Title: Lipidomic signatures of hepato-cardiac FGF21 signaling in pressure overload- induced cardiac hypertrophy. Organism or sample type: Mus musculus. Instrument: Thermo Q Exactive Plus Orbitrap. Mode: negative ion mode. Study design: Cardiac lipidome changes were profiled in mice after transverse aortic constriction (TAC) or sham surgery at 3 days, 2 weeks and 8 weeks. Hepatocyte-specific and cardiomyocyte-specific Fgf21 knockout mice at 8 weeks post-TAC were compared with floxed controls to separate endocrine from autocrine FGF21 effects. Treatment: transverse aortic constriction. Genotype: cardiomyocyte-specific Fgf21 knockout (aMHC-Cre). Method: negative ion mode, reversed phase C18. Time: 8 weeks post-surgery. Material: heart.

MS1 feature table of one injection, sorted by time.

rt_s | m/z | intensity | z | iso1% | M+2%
795 | 317.006 | 6.5e4 | - | - | -
795 | 816.565 | 6.5e4 | - | - | -
795 | 591.047 | 6.1e4 | - | - | -
796 | 821.412 | 2.6e5 | - | - | -
796 | 150.888 | 2.2e5 | - | - | -
796 | 176.858 | 1.8e5 | - | - | -
796 | 845.598 | 1.6e5 | - | - | -
796 | 877.629 | 1.4e5 | - | - | -
796 | 200.997 | 1.1e5 | - | - | -
796 | 174.955 | 1.0e5 | - | - | -
796 | 371.015 | 9.4e4 | - | - | -
796 | 381.020 | 7.9e4 | - | - | -
796 | 575.035 | 7.0e4 | - | - | -
796 | 367.004 | 6.5e4 | - | - | -
796 | 587.035 | 6.1e4 | - | - | -
796 | 729.057 | 6.1e4 | - | - | -
796 | 271.021 | 6.0e4 | - | - | -
796 | 639.065 | 5.8e4 | - | - | -
797 | 883.692 | 2.1e5 | 1 | 48 | -
797 | 179.856 | 1.5e5 | - | - | -
797 | 577.031 | 8.1e4 | - | - | -
797 | 212.845 | 6.2e4 | - | - | -
798 | 769.623 | 1.5e5 | - | - | -
798 | 854.502 | 1.3e5 | - | - | -
798 | 903.506 | 7.6e4 | - | - | -
798 | 413.026 | 6.6e4 | - | - | -
798 | 581.044 | 5.8e4 | - | - | -
798 | 872.618 | 2.2e5 | - | - | -
798 | 245.004 | 7.8e4 | - | - | -
798 | 391.002 | 7.4e4 | - | - | -
798 | 194.988 | 6.5e4 | - | - | -
799 | 806.608 | 3.2e5 | 1 | 52 | -
799 | 816.593 | 1.9e5 | 1 | 58 | -
799 | 207.004 | 8.1e4 | - | - | -
799 | 399.010 | 7.0e4 | - | - | -
799 | 851.565 | 5.9e4 | - | - | -
799 | 543.029 | 5.8e4 | - | - | -
800 | 218.877 | 7.9e4 | - | - | -
800 | 854.592 | 7.6e4 | - | - | -
800 | 798.659 | 7.3e4 | - | - | -
800 | 1005.607 | 6.3e4 | - | - | -
801 | 1187.752 | 2.7e5 | 1 | 69 | 25
801 | 832.609 | 1.6e5 | - | - | -
801 | 274.996 | 6.3e4 | - | - | -
801 | 621.038 | 6.1e4 | - | - | -
802 | 910.656 | 1.6e5 | - | - | -
802 | 936.671 | 1.1e5 | - | - | -
802 | 341.196 | 6.1e4 | - | - | -
803 | 247.892 | 2.7e5 | - | - | -
803 | 245.824 | 1.7e5 | - | - | -
803 | 210.848 | 1.6e5 | - | - | -
803 | 176.858 | 1.5e5 | - | - | -
803 | 249.892 | 9.1e4 | - | - | -
803 | 181.856 | 6.8e4 | - | - | -
804 | 246.824 | 3.9e5 | - | - | -
804 | 242.906 | 3.4e5 | - | - | -
804 | 240.825 | 3.2e5 | - | - | -
804 | 199.850 | 2.8e5 | - | - | -
804 | 244.823 | 2.8e5 | - | - | -
804 | 330.858 | 1.2e5 | - | - | -
804 | 209.880 | 8.4e4 | - | - | -
804 | 198.864 | 8.3e4 | - | - | -
804 | 332.856 | 7.8e4 | - | - | -
804 | 216.853 | 7.4e4 | - | - | -
804 | 197.851 | 6.2e4 | - | - | -
804 | 335.014 | 6.1e4 | - | - | -
806 | 336.856 | 2.1e5 | - | - | -
806 | 218.877 | 1.2e5 | - | - | -
806 | 338.858 | 9.9e4 | - | - | -
806 | 497.025 | 9.1e4 | - | - | -
806 | 449.007 | 6.1e4 | - | - | -
806 | 329.003 | 5.9e4 | - | - | -
806 | 483.045 | 5.8e4 | - | - | -
807 | 798.603 | 2.7e5 | - | - | -
807 | 912.671 | 2.1e5 | 1 | 44 | -
807 | 876.682 | 1.0e5 | - | - | -
807 | 369.000 | 7.9e4 | - | - | -
807 | 742.577 | 7.5e4 | - | - | -
807 | 403.021 | 6.8e4 | - | - | -
807 | 353.216 | 6.5e4 | - | - | -
807 | 276.991 | 6.1e4 | - | - | -
807 | 433.048 | 6.1e4 | - | - | -
808 | 654.560 | 2.6e5 | - | - | -
808 | 171.884 | 1.5e5 | - | - | -
808 | 850.667 | 1.3e5 | - | - | -
808 | 190.858 | 8.7e4 | - | - | -
808 | 224.995 | 8.1e4 | - | - | -
808 | 308.998 | 7.3e4 | - | - | -
809 | 848.619 | 3.3e5 | 1 | 55 | -
809 | 217.878 | 2.6e5 | - | - | -
809 | 293.180 | 9.7e4 | - | - | -
809 | 192.855 | 6.6e4 | - | - | -
809 | 581.024 | 5.9e4 | - | - | -
809 | 166.890 | 5.9e4 | - | - | -
810 | 599.034 | 7.0e4 | - | - | -
810 | 567.028 | 6.6e4 | - | - | -
811 | 907.694 | 1.9e5 | - | - | -
811 | 713.621 | 1.2e5 | 1 | 45 | -
812 | 785.644 | 2.7e5 | - | - | -
812 | 993.607 | 1.8e5 | - | - | -
812 | 1111.847 | 9.3e4 | - | - | -
812 | 827.599 | 7.4e4 | - | - | -
812 | 695.504 | 7.4e4 | - | - | -
812 | 1125.863 | 6.9e4 | - | - | -
812 | 840.623 | 6.3e4 | - | - | -
812 | 295.001 | 6.2e4 | - | - | -
812 | 931.713 | 6.2e4 | - | - | -
813 | 994.607 | 2.9e5 | 1 | 64 | 30
813 | 913.663 | 2.5e5 | 1 | 47 | -
813 | 1142.847 | 2.4e5 | - | - | -
813 | 877.703 | 1.7e5 | 1 | 81 | -
813 | 598.517 | 1.5e5 | 1 | 37 | -
813 | 946.691 | 1.3e5 | 1 | 58 | -
813 | 748.613 | 8.7e4 | - | - | -
813 | 633.037 | 7.7e4 | - | - | -
813 | 627.551 | 7.7e4 | - | - | -
813 | 609.038 | 7.2e4 | - | - | -
813 | 764.607 | 7.1e4 | - | - | -
813 | 279.006 | 6.9e4 | - | - | -
813 | 527.035 | 6.4e4 | - | - | -
813 | 205.097 | 6.3e4 | - | - | -
813 | 223.019 | 6.1e4 | - | - | -
813 | 517.031 | 5.8e4 | - | - | -
814 | 637.590 | 3.1e5 | 1 | 60 | -
814 | 176.858 | 1.4e5 | - | - | -
814 | 824.618 | 8.7e4 | - | - | -
814 | 848.639 | 8.2e4 | - | - | -
814 | 230.987 | 7.6e4 | - | - | -
814 | 332.998 | 6.9e4 | - | - | -
814 | 179.011 | 6.8e4 | - | - | -
814 | 505.012 | 6.3e4 | - | - | -
814 | 286.141 | 6.1e4 | - | - | -
815 | 654.580 | 1.7e5 | - | - | -
815 | 210.848 | 1.3e5 | - | - | -
815 | 874.654 | 1.2e5 | 1 | 53 | -
815 | 726.637 | 9.1e4 | - | - | -
815 | 751.567 | 7.6e4 | - | - | -
816 | 798.603 | 2.2e5 | 1 | 48 | -
816 | 176.858 | 1.1e5 | - | - | -
816 | 341.004 | 1.1e5 | - | - | -
816 | 281.006 | 6.4e4 | - | - | -
817 | 210.848 | 1.5e5 | - | - | -
817 | 861.622 | 1.2e5 | - | - | -
818 | 1024.739 | 1.3e5 | 1 | 88 | -
818 | 417.017 | 6.7e4 | - | - | -
818 | 365.004 | 6.6e4 | - | - | -
819 | 872.696 | 1.8e5 | - | - | -
819 | 727.621 | 8.7e4 | - | - | -
819 | 172.889 | 7.9e4 | - | - | -
819 | 247.899 | 5.9e4 | - | - | -
820 | 710.631 | 1.5e5 | 1 | 57 | -
820 | 847.663 | 1.2e5 | - | - | -
820 | 197.906 | 7.9e4 | - | - | -
821 | 249.892 | 1.3e5 | - | - | -
822 | 199.850 | 2.5e5 | - | - | -
822 | 198.864 | 9.7e4 | - | - | -
823 | 820.645 | 2.5e5 | 1 | 48 | -
823 | 189.888 | 2.5e5 | - | - | -
823 | 846.660 | 1.7e5 | - | - | -
823 | 701.606 | 1.3e5 | - | - | -
823 | 206.972 | 1.2e5 | - | - | -
823 | 786.603 | 8.9e4 | - | - | -
823 | 180.972 | 6.0e4 | - | - | -
823 | 244.823 | 3.5e5 | - | - | -
823 | 684.615 | 3.1e5 | 1 | 47 | -
823 | 219.875 | 1.4e5 | - | - | -
823 | 218.877 | 1.2e5 | - | - | -
823 | 197.851 | 9.5e4 | - | - | -
823 | 798.593 | 7.2e4 | - | - | -
823 | 593.043 | 7.1e4 | - | - | -
824 | 956.651 | 2.4e5 | - | - | -
824 | 782.608 | 1.4e5 | 1 | 43 | -
824 | 190.858 | 1.1e5 | - | - | -
824 | 335.857 | 1.1e5 | - | - | -
824 | 192.855 | 8.1e4 | - | - | -
825 | 242.906 | 3.5e5 | - | - | -
825 | 874.700 | 2.8e5 | 1 | 61 | -
825 | 832.624 | 2.5e5 | 1 | 59 | -
825 | 704.621 | 1.6e5 | - | - | -
825 | 216.853 | 7.8e4 | - | - | -
825 | 195.854 | 6.7e4 | - | - | -
826 | 171.884 | 2.3e5 | - | - | -
826 | 1055.734 | 1.0e5 | 1 | 70 | -
826 | 1050.754 | 6.5e4 | - | - | -
826 | 200.850 | 6.4e4 | - | - | -
826 | 499.021 | 5.9e4 | - | - | -
827 | 806.608 | 3.4e5 | 1 | 44 | -
827 | 792.582 | 3.2e5 | 1 | 66 | -
827 | 836.618 | 2.1e5 | - | - | -
827 | 962.687 | 1.7e5 | 1 | 47 | -
827 | 900.671 | 1.5e5 | 1 | 46 | -
827 | 403.022 | 6.8e4 | - | - | -
827 | 245.004 | 6.7e4 | - | - | -
827 | 427.021 | 6.0e4 | - | - | -
827 | 197.807 | 5.9e4 | - | - | -
827 | 668.576 | 2.1e5 | - | - | -
827 | 176.858 | 1.5e5 | - | - | -
827 | 246.895 | 1.4e5 | - | - | -
827 | 1018.742 | 1.4e5 | 1 | 67 | -
827 | 339.009 | 9.8e4 | - | - | -
827 | 173.881 | 7.9e4 | - | - | -
827 | 177.907 | 7.6e4 | - | - | -
827 | 571.041 | 5.9e4 | - | - | -
828 | 445.032 | 6.0e4 | - | - | -
829 | 885.708 | 2.3e5 | 1 | 54 | -
830 | 758.608 | 1.2e5 | 1 | 49 | -
830 | 898.692 | 9.0e4 | - | - | -
830 | 349.013 | 7.8e4 | - | - | -
830 | 800.664 | 7.4e4 | - | - | -
830 | 1008.622 | 2.4e5 | 1 | 52 | 19
830 | 746.614 | 1.4e5 | 1 | 61 | -
830 | 1007.623 | 1.2e5 | - | - | -
830 | 559.041 | 6.1e4 | - | - | -
831 | 799.672 | 3.2e5 | 1 | 49 | -
831 | 808.624 | 2.6e5 | 1 | 61 | -
831 | 927.679 | 2.3e5 | 1 | 50 | -
831 | 725.642 | 1.5e5 | - | - | -
831 | 742.633 | 1.3e5 | 1 | 55 | -
831 | 230.988 | 8.7e4 | - | - | -
831 | 861.594 | 8.3e4 | - | - | -
831 | 627.552 | 7.9e4 | - | - | -
831 | 1009.746 | 7.9e4 | - | - | -
831 | 1125.863 | 7.7e4 | - | - | -
831 | 175.087 | 7.0e4 | - | - | -
831 | 695.505 | 6.4e4 | - | - | -
831 | 347.014 | 5.9e4 | - | - | -
831 | 555.029 | 5.9e4 | - | - | -
832 | 279.172 | 1.2e5 | - | - | -
832 | 191.082 | 8.1e4 | - | - | -
832 | 308.998 | 7.8e4 | - | - | -
832 | 840.623 | 7.8e4 | - | - | -
832 | 638.593 | 6.7e4 | - | - | -
832 | 264.991 | 6.6e4 | - | - | -
832 | 184.097 | 6.4e4 | - | - | -
833 | 1100.770 | 1.8e5 | 1 | 64 | -
833 | 782.608 | 1.7e5 | 1 | 56 | -
833 | 862.655 | 1.3e5 | 1 | 74 | -
833 | 1139.879 | 6.2e4 | - | - | -
833 | 647.053 | 6.1e4 | - | - | -
834 | 874.634 | 3.1e5 | 1 | 66 | -
834 | 405.017 | 1.1e5 | - | - | -
834 | 625.050 | 6.2e4 | - | - | -
834 | 597.019 | 6.1e4 | - | - | -
835 | 1000.738 | 2.2e5 | 1 | 68 | -
835 | 888.671 | 1.8e5 | 1 | 55 | -
835 | 271.021 | 6.0e4 | - | - | -
836 | 176.858 | 1.5e5 | - | - | -
837 | 187.888 | 3.6e5 | - | - | -
837 | 202.993 | 7.8e4 | - | - | -
837 | 301.012 | 7.6e4 | - | - | -
838 | 1026.754 | 1.5e5 | 1 | 51 | -
838 | 938.687 | 1.3e5 | - | - | -
838 | 235.931 | 8.7e4 | - | - | -
838 | 389.006 | 7.8e4 | - | - | -
838 | 477.038 | 7.1e4 | - | - | -
838 | 509.024 | 6.7e4 | - | - | -
838 | 445.012 | 6.3e4 | - | - | -
838 | 174.887 | 5.9e4 | - | - | -
839 | 698.631 | 1.2e5 | - | - | -
839 | 208.848 | 9.6e4 | - | - | -
839 | 235.000 | 7.9e4 | - | - | -
839 | 257.005 | 7.7e4 | - | - | -
839 | 180.889 | 7.3e4 | - | - | -
839 | 187.097 | 6.8e4 | - | - | -
839 | 209.003 | 6.5e4 | - | - | -
839 | 169.007 | 6.3e4 | - | - | -
839 | 581.044 | 6.0e4 | - | - | -
839 | 210.848 | 2.1e5 | - | - | -
839 | 1007.733 | 2.1e5 | 1 | 89 | -
839 | 826.634 | 1.6e5 | 1 | 57 | -
839 | 798.480 | 1.5e5 | - | - | -
839 | 293.180 | 1.4e5 | - | - | -
839 | 1011.872 | 1.1e5 | - | - | -
839 | 212.997 | 8.8e4 | - | - | -
839 | 601.031 | 7.8e4 | - | - | -
839 | 621.038 | 6.9e4 | - | - | -
839 | 255.026 | 6.4e4 | - | - | -
839 | 1033.749 | 6.4e4 | - | - | -
839 | 252.990 | 6.3e4 | - | - | -
840 | 1076.770 | 1.7e5 | 1 | 93 | -
840 | 846.660 | 1.4e5 | - | - | -
840 | 419.033 | 8.9e4 | - | - | -
840 | 1028.864 | 7.5e4 | - | - | -
840 | 369.036 | 7.5e4 | - | - | -
840 | 363.009 | 6.0e4 | - | - | -
841 | 970.667 | 3.4e5 | - | - | -
841 | 800.618 | 2.8e5 | 1 | 44 | -
841 | 304.866 | 6.9e4 | - | - | -
841 | 173.100 | 6.9e4 | - | - | -
841 | 230.988 | 6.0e4 | - | - | -
842 | 199.850 | 2.7e5 | - | - | -
842 | 219.878 | 1.9e5 | - | - | -
842 | 176.858 | 1.6e5 | - | - | -
842 | 245.004 | 7.1e4 | - | - | -
842 | 399.010 | 6.7e4 | - | - | -
843 | 914.687 | 3.5e5 | 1 | 59 | 23
843 | 1052.770 | 3.0e5 | 1 | 77 | 24
844 | 807.601 | 2.1e5 | 1 | 32 | -
845 | 682.592 | 2.3e5 | - | - | -
845 | 1057.749 | 1.9e5 | 1 | 78 | 34
845 | 176.997 | 8.0e4 | - | - | -
845 | 862.712 | 2.1e5 | 1 | 33 | -
845 | 178.977 | 6.0e4 | - | - | -
847 | 244.823 | 3.6e5 | - | - | -
847 | 242.823 | 2.4e5 | - | - | -
847 | 330.858 | 1.7e5 | - | - | -
847 | 176.858 | 1.4e5 | - | - | -
847 | 210.848 | 1.6e5 | - | - | -
847 | 332.856 | 1.2e5 | - | - | -
847 | 336.993 | 6.5e4 | - | - | -
847 | 173.002 | 6.4e4 | - | - | -
848 | 984.744 | 1.2e5 | 1 | 69 | -
849 | 826.635 | 2.3e5 | 1 | 51 | -
849 | 335.857 | 1.3e5 | - | - | -
849 | 890.698 | 1.1e5 | - | - | -
849 | 332.998 | 6.1e4 | - | - | -
850 | 1083.765 | 7.3e4 | 1 | 84 | -
851 | 158.892 | 3.3e5 | - | - | -
851 | 694.637 | 2.9e5 | 1 | 54 | -
851 | 244.904 | 6.2e4 | - | - | -
851 | 668.621 | 2.0e5 | - | - | -
851 | 1125.849 | 1.1e5 | 1 | 74 | -
851 | 685.611 | 7.0e4 | - | - | -
851 | 274.996 | 6.1e4 | - | - | -
851 | 902.687 | 5.9e4 | - | - | -
852 | 220.877 | 2.2e5 | - | - | -
852 | 1028.863 | 1.2e5 | 1 | 72 | -
853 | 1011.873 | 1.9e5 | 1 | 72 | -
853 | 234.929 | 1.3e5 | - | - | -
853 | 216.853 | 8.6e4 | - | - | -
853 | 230.988 | 6.8e4 | - | - | -
853 | 212.997 | 6.5e4 | - | - | -
853 | 302.865 | 5.9e4 | - | - | -
853 | 161.884 | 3.9e5 | - | - | -
853 | 161.893 | 3.6e5 | - | - | -
853 | 240.825 | 3.2e5 | - | - | -
853 | 245.824 | 2.6e5 | - | - | -
853 | 248.826 | 2.5e5 | - | - | -
853 | 192.889 | 2.4e5 | - | - | -
853 | 175.888 | 1.1e5 | - | - | -
853 | 180.972 | 7.9e4 | - | - | -
853 | 312.167 | 6.5e4 | - | - | -
854 | 333.857 | 1.9e5 | - | - | -
855 | 712.647 | 1.9e5 | 1 | 59 | -
855 | 176.858 | 1.6e5 | - | - | -
855 | 784.624 | 1.0e5 | - | - | -
855 | 221.024 | 7.7e4 | - | - | -
855 | 230.987 | 6.9e4 | - | - | -
856 | 794.598 | 3.6e5 | 1 | 59 | -
856 | 670.592 | 3.0e5 | - | - | -
856 | 222.999 | 8.2e4 | - | - | -
856 | 517.031 | 6.8e4 | - | - | -
857 | 559.041 | 7.6e4 | - | - | -
857 | 848.676 | 6.2e4 | - | - | -
857 | 589.032 | 6.2e4 | - | - | -
858 | 353.005 | 6.3e4 | - | - | -
859 | 173.881 | 2.7e5 | - | - | -
859 | 218.877 | 1.6e5 | - | - | -
859 | 730.620 | 1.4e5 | - | - | -
859 | 279.172 | 1.4e5 | - | - | -
859 | 172.829 | 1.4e5 | - | - | -
859 | 874.692 | 1.2e5 | 1 | 41 | -
859 | 1310.122 | 1.2e5 | 1 | 100 | -
859 | 247.899 | 9.9e4 | - | - | -
859 | 220.872 | 9.7e4 | - | - | -
859 | 349.013 | 7.7e4 | - | - | -
859 | 547.059 | 7.1e4 | - | - | -
859 | 429.037 | 6.9e4 | - | - | -
859 | 671.467 | 6.8e4 | - | - | -
859 | 575.053 | 6.8e4 | - | - | -
859 | 467.034 | 6.8e4 | - | - | -
859 | 235.844 | 6.3e4 | - | - | -
859 | 613.031 | 6.2e4 | - | - | -
859 | 399.027 | 6.1e4 | - | - | -
859 | 607.059 | 6.1e4 | - | - | -
859 | 209.948 | 5.8e4 | - | - | -
860 | 192.855 | 4.0e5 | - | - | -
860 | 197.851 | 3.7e5 | - | - | -
860 | 170.832 | 3.0e5 | - | - | -
860 | 195.854 | 3.0e5 | - | - | -
860 | 637.590 | 2.8e5 | 1 | 58 | -
860 | 161.912 | 2.7e5 | - | - | -
860 | 210.848 | 2.1e5 | - | - | -
860 | 249.892 | 2.1e5 | - | - | -
860 | 201.858 | 2.1e5 | - | - | -
860 | 168.835 | 1.9e5 | - | - | -
860 | 153.867 | 1.9e5 | - | - | -
860 | 176.858 | 1.9e5 | - | - | -
860 | 581.527 | 1.8e5 | - | - | -
860 | 197.807 | 1.7e5 | - | - | -
860 | 163.839 | 1.6e5 | - | - | -
860 | 165.836 | 1.6e5 | - | - | -
860 | 218.875 | 1.6e5 | - | - | -
860 | 258.901 | 1.5e5 | - | - | -
860 | 473.283 | 1.4e5 | - | - | -
860 | 235.109 | 1.1e5 | - | - | -
860 | 199.848 | 1.1e5 | - | - | -
860 | 212.910 | 1.0e5 | - | - | -
860 | 155.864 | 9.9e4 | - | - | -
860 | 219.832 | 9.9e4 | - | - | -
